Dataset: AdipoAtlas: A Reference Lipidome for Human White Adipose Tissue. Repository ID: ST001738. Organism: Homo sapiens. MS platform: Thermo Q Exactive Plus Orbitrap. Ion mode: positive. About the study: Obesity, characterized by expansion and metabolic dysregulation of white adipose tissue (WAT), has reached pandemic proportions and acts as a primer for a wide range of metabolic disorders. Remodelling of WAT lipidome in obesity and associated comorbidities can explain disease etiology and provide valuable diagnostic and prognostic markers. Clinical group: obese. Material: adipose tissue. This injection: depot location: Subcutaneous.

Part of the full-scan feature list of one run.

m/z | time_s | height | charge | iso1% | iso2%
102.092 | 787 | 3.4e6 | - | - | -
118.065 | 787 | 1.9e6 | - | - | -
405.303 | 788 | 7.4e5 | 1 | 22 | -
772.541 | 789 | 8.2e5 | - | - | -
223.096 | 790 | 8.6e5 | - | - | -
214.095 | 791 | 1.1e6 | - | - | -
141.000 | 791 | 4.6e6 | - | - | -
105.954 | 791 | 7.1e5 | - | - | -
773.043 | 792 | 7.1e5 | - | - | -
199.189 | 792 | 1.6e6 | - | - | -
352.357 | 794 | 9.9e5 | - | - | -
751.030 | 795 | 6.5e5 | - | - | -
160.023 | 797 | 6.1e5 | - | - | -
141.000 | 798 | 4.2e6 | - | - | -
102.092 | 798 | 2.9e6 | - | - | -
177.055 | 798 | 1.7e6 | - | - | -
214.084 | 798 | 1.4e6 | - | - | -
683.468 | 798 | 6.8e5 | - | - | -
750.528 | 798 | 7.0e5 | 1 | 48 | -
114.092 | 799 | 1.3e6 | - | - | -
627.502 | 799 | 6.1e5 | 1 | 29 | -
682.465 | 800 | 1.7e6 | - | - | -
626.499 | 801 | 1.7e6 | - | - | -
118.065 | 801 | 2.1e6 | - | - | -
214.084 | 801 | 1.2e6 | - | - | -
103.956 | 802 | 1.6e6 | 1 | 3 | -
141.000 | 803 | 4.0e6 | - | - | -
492.441 | 803 | 1.7e6 | 1 | 32 | 7
149.023 | 803 | 1.9e6 | - | - | -
177.055 | 803 | 1.7e6 | - | - | -
223.096 | 803 | 8.9e5 | - | - | -
728.515 | 803 | 7.7e5 | 2 | 66 | -
463.378 | 803 | 7.6e5 | - | - | -
165.091 | 804 | 8.2e5 | 1 | 11 | -
166.011 | 804 | 5.1e5 | - | - | -
485.339 | 805 | 1.3e6 | - | - | -
214.085 | 805 | 1.1e6 | - | - | -
215.095 | 806 | 5.2e5 | - | - | -
223.096 | 807 | 8.3e5 | - | - | -
141.000 | 808 | 4.6e6 | - | - | -
214.095 | 808 | 1.3e6 | - | - | -
214.084 | 808 | 1.2e6 | - | - | -
431.352 | 808 | 8.0e5 | - | - | -
102.092 | 809 | 3.6e6 | - | - | -
216.923 | 809 | 8.6e5 | - | - | -
118.065 | 810 | 2.1e6 | - | - | -
146.980 | 811 | 4.9e6 | - | - | -
141.000 | 811 | 4.4e6 | - | - | -
103.956 | 811 | 1.6e6 | - | - | -
121.966 | 811 | 8.2e5 | - | - | -
288.922 | 812 | 1.9e6 | - | - | -
214.085 | 813 | 1.4e6 | - | - | -
670.467 | 813 | 9.1e5 | - | - | -
352.357 | 813 | 5.5e5 | 1 | 28 | -
102.092 | 814 | 3.3e6 | - | - | -
114.092 | 815 | 1.3e6 | - | - | -
447.383 | 816 | 2.0e6 | 1 | 31 | -
489.441 | 816 | 1.5e6 | 1 | 35 | 6
220.934 | 816 | 1.2e6 | - | - | -
216.923 | 816 | 8.7e5 | - | - | -
223.096 | 816 | 9.0e5 | - | - | -
511.423 | 816 | 7.0e5 | - | - | -
149.023 | 818 | 1.8e6 | - | - | -
696.483 | 818 | 6.1e5 | 1 | 40 | -
141.000 | 819 | 4.8e6 | - | - | -
118.065 | 819 | 2.2e6 | - | - | -
103.956 | 819 | 1.5e6 | - | - | -
214.085 | 819 | 1.3e6 | - | - | -
223.096 | 819 | 8.8e5 | - | - | -
214.084 | 820 | 1.4e6 | - | - | -
215.089 | 820 | 1.4e6 | - | - | -
236.071 | 820 | 8.4e5 | - | - | -
102.092 | 822 | 2.7e6 | - | - | -
419.319 | 822 | 1.5e6 | - | - | -
441.301 | 822 | 6.4e5 | 1 | 24 | -
121.966 | 823 | 7.9e5 | - | - | -
103.956 | 823 | 1.5e6 | - | - | -
102.092 | 825 | 3.1e6 | - | - | -
141.000 | 826 | 4.5e6 | - | - | -
214.095 | 829 | 1.2e6 | - | - | -
158.964 | 829 | 7.7e5 | - | - | -
433.365 | 830 | 8.5e5 | - | - | -
479.371 | 830 | 9.9e5 | 1 | 27 | -
411.383 | 830 | 7.7e5 | - | - | -
141.000 | 831 | 4.2e6 | - | - | -
149.023 | 831 | 2.0e6 | - | - | -
164.921 | 831 | 9.0e5 | - | - | -
288.922 | 832 | 1.8e6 | - | - | -
424.897 | 832 | 5.5e5 | - | - | -
125.986 | 834 | 1.1e6 | - | - | -
226.951 | 835 | 3.0e6 | - | - | -
118.065 | 835 | 2.1e6 | - | - | -
141.000 | 836 | 4.3e6 | - | - | -
214.084 | 836 | 1.7e6 | - | - | -
103.956 | 836 | 1.7e6 | - | - | -
362.926 | 836 | 5.1e5 | - | - | -
164.013 | 836 | 9.9e5 | - | - | -
118.065 | 837 | 2.0e6 | - | - | -
186.044 | 839 | 7.1e5 | - | - | -
214.085 | 839 | 9.0e5 | - | - | -
118.065 | 840 | 2.1e6 | - | - | -
223.096 | 840 | 9.3e5 | - | - | -
102.092 | 841 | 3.4e6 | - | - | -
214.085 | 842 | 1.4e6 | - | - | -
505.386 | 843 | 1.0e6 | 1 | 30 | -
102.092 | 844 | 3.2e6 | - | - | -
395.331 | 845 | 9.5e5 | - | - | -
118.065 | 847 | 2.0e6 | - | - | -
102.092 | 848 | 2.3e6 | - | - | -
510.452 | 848 | 7.9e5 | - | - | -
404.329 | 849 | 6.1e5 | 1 | 31 | -
141.000 | 849 | 4.2e6 | - | - | -
419.352 | 849 | 2.4e6 | 1 | 32 | 4
388.355 | 849 | 2.0e6 | 1 | 25 | -
215.089 | 849 | 1.4e6 | - | - | -
214.095 | 849 | 1.3e6 | - | - | -
401.341 | 849 | 1.3e6 | 1 | 32 | -
445.367 | 850 | 8.3e5 | - | - | -
103.956 | 850 | 1.4e6 | - | - | -
216.923 | 850 | 8.5e5 | - | - | -
487.376 | 851 | 3.8e6 | 1 | 31 | -
114.092 | 851 | 1.3e6 | - | - | -
503.350 | 851 | 9.1e5 | 1 | 30 | -
356.909 | 853 | 7.1e5 | - | - | -
565.418 | 854 | 5.9e5 | 1 | 22 | -
160.023 | 855 | 6.4e5 | 1 | 9 | -
214.084 | 856 | 1.4e6 | - | - | -
223.096 | 856 | 9.4e5 | - | - | -
146.980 | 857 | 4.9e6 | - | - | -
516.426 | 857 | 6.5e5 | - | - | -
118.065 | 857 | 2.3e6 | - | - | -
212.074 | 858 | 2.0e6 | - | - | -
103.956 | 858 | 1.6e6 | - | - | -
214.095 | 859 | 1.1e6 | - | - | -
383.331 | 860 | 8.7e5 | 1 | 31 | -
177.055 | 862 | 1.9e6 | - | - | -
214.084 | 862 | 1.4e6 | - | - | -
447.383 | 862 | 1.4e6 | 1 | 33 | 6
121.966 | 862 | 7.7e5 | - | - | -
214.085 | 862 | 1.2e6 | - | - | -
164.013 | 863 | 8.6e5 | - | - | -
985.887 | 864 | 3.7e6 | 1 | 63 | -
572.426 | 864 | 5.0e5 | - | - | -
118.065 | 866 | 2.2e6 | - | - | -
214.095 | 866 | 1.1e6 | - | - | -
506.445 | 867 | 1.7e6 | - | - | -
199.189 | 867 | 1.5e6 | - | - | -
114.092 | 867 | 1.4e6 | - | - | -
164.013 | 867 | 9.8e5 | 1 | 9 | -
987.894 | 867 | 8.8e5 | - | - | -
466.453 | 867 | 6.5e5 | 1 | 14 | -
146.980 | 867 | 4.7e6 | - | - | -
520.413 | 867 | 3.8e6 | 1 | 30 | 8
149.023 | 867 | 1.9e6 | - | - | -
159.030 | 869 | 8.1e5 | 1 | 7 | -
141.000 | 871 | 4.3e6 | - | - | -
214.095 | 871 | 1.2e6 | - | - | -
462.361 | 871 | 8.2e5 | 1 | 27 | -
214.084 | 872 | 1.3e6 | - | - | -
160.023 | 872 | 5.9e5 | - | - | -
428.365 | 873 | 1.1e6 | - | - | -
530.454 | 874 | 9.3e5 | 1 | 31 | -
223.096 | 875 | 9.0e5 | - | - | -
165.091 | 875 | 5.1e5 | - | - | -
159.030 | 875 | 8.7e5 | - | - | -
184.073 | 875 | 6.7e5 | - | - | -
214.084 | 876 | 1.5e6 | - | - | -
114.092 | 876 | 1.2e6 | - | - | -
177.055 | 877 | 1.9e6 | - | - | -
103.956 | 877 | 1.5e6 | - | - | -
105.954 | 877 | 7.3e5 | - | - | -
383.331 | 880 | 1.2e6 | - | - | -
697.525 | 881 | 3.5e6 | 1 | 41 | 9
184.073 | 881 | 1.1e6 | - | - | -
765.512 | 881 | 1.0e6 | - | - | -
223.096 | 882 | 9.1e5 | - | - | -
118.065 | 883 | 2.1e6 | - | - | -
159.030 | 883 | 9.1e5 | - | - | -
102.092 | 883 | 3.6e6 | - | - | -
102.092 | 885 | 3.4e6 | - | - | -
164.013 | 886 | 1.0e6 | - | - | -
199.189 | 888 | 1.5e6 | 1 | 9 | -
214.084 | 888 | 1.3e6 | - | - | -
160.023 | 888 | 6.2e5 | - | - | -
102.092 | 889 | 4.1e6 | - | - | -
791.528 | 890 | 1.8e6 | 1 | 43 | -
678.506 | 890 | 7.6e5 | - | - | -
739.514 | 890 | 7.4e5 | 1 | 45 | 14
184.073 | 890 | 1.6e6 | 1 | 6 | -
552.462 | 890 | 5.2e5 | - | - | -
409.310 | 891 | 2.5e6 | 1 | 32 | 5
557.418 | 891 | 8.2e5 | 1 | 39 | 10
483.646 | 891 | 5.9e5 | - | - | -
141.000 | 892 | 4.4e6 | - | - | -
146.980 | 894 | 4.5e6 | - | - | -
184.073 | 894 | 1.2e6 | - | - | -
214.095 | 894 | 1.3e6 | - | - | -
214.084 | 894 | 1.3e6 | - | - | -
121.966 | 894 | 7.2e5 | - | - | -
160.023 | 894 | 6.6e5 | - | - | -
